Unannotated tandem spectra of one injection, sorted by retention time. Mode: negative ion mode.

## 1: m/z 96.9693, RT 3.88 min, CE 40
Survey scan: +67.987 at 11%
78.959 999
96.969 180

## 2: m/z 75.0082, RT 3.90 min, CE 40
67.155 15
72.993 22
75.008 999

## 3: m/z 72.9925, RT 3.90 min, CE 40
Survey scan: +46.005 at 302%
72.993 999

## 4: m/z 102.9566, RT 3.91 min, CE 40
57.034 156
59.013 999
73.029 28
92.082 32
92.874 23

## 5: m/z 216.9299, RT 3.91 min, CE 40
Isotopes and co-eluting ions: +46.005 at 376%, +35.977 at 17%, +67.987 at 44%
88.988 179
90.971 588
139.167 83
144.946 999

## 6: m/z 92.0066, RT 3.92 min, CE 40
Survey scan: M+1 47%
53.005 88
60.992 406
62.997 999
65.014 837
72.993 405
75.898 86
83.896 92

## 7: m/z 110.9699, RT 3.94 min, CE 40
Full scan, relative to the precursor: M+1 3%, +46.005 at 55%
51.701 745
73.984 745
78.959 999
93.531 679
102.861 691

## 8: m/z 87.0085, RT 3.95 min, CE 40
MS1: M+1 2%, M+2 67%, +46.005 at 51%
87.008 999

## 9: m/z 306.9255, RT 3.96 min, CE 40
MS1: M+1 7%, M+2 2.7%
90.971 327
144.946 999
216.931 120

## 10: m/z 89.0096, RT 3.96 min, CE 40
60.992 999

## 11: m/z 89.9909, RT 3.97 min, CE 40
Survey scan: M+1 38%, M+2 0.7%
60.992 999
61.996 43
89.991 52

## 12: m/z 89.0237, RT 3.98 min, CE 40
60.992 999

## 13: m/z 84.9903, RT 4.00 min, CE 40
53.929 102
57.993 999

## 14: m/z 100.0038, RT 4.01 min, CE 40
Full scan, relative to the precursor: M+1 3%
72.993 999
100.004 162

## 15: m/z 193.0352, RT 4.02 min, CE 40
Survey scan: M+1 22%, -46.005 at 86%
54.200 743
57.021 638
59.372 614
92.084 999
99.668 605
106.231 750
121.349 674
189.419 738

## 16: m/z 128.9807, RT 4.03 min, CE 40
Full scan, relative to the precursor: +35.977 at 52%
70.110 101
88.988 999
100.551 111
110.970 684
111.595 101

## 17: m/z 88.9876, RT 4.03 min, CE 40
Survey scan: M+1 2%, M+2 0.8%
60.992 999
88.988 623

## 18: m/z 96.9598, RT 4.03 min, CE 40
78.959 999
96.960 412

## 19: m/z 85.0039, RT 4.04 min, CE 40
55.055 7
57.993 53
71.031 7
85.004 999

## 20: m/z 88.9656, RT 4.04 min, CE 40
60.992 999

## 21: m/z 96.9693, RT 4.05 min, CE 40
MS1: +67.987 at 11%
78.959 999
96.969 179

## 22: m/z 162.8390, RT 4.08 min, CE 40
59.013 183
72.993 165
73.029 158
92.082 79
100.988 83
118.993 509
162.839 999

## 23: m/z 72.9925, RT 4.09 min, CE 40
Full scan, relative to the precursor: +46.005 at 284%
55.116 20
63.334 23
72.993 999

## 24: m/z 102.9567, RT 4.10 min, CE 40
53.993 27
57.034 180
59.013 999
75.008 57
92.084 35
93.870 28

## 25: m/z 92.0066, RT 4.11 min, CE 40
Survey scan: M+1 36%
60.993 298
62.997 846
65.014 999
72.993 460

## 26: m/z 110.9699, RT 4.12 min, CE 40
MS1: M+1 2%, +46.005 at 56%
78.959 595
83.013 558
92.086 595
93.975 484
110.970 999

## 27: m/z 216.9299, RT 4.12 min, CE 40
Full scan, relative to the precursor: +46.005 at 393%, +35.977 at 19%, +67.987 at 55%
88.988 231
90.971 952
92.081 170
144.946 999

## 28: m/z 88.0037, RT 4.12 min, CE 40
60.992 999
64.836 39
67.597 45

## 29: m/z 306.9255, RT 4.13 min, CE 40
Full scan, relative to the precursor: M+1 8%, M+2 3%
90.971 322
144.946 999
216.931 147

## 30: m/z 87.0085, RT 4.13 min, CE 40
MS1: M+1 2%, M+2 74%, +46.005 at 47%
70.646 38
87.008 999

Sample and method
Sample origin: Canis lupus familiaris
Instrument: Thermo Q Exactive Orbitrap
Preparation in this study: Serum (100 µL) precipitated with 8:1:1 acetonitrile:methanol:acetone, dried, reconstituted in 0.1% formic acid; reversed-phase C18-PFP UHPLC, Q Exactive Orbitrap, positive and negative ESI separate injections.
Material: serum
Sample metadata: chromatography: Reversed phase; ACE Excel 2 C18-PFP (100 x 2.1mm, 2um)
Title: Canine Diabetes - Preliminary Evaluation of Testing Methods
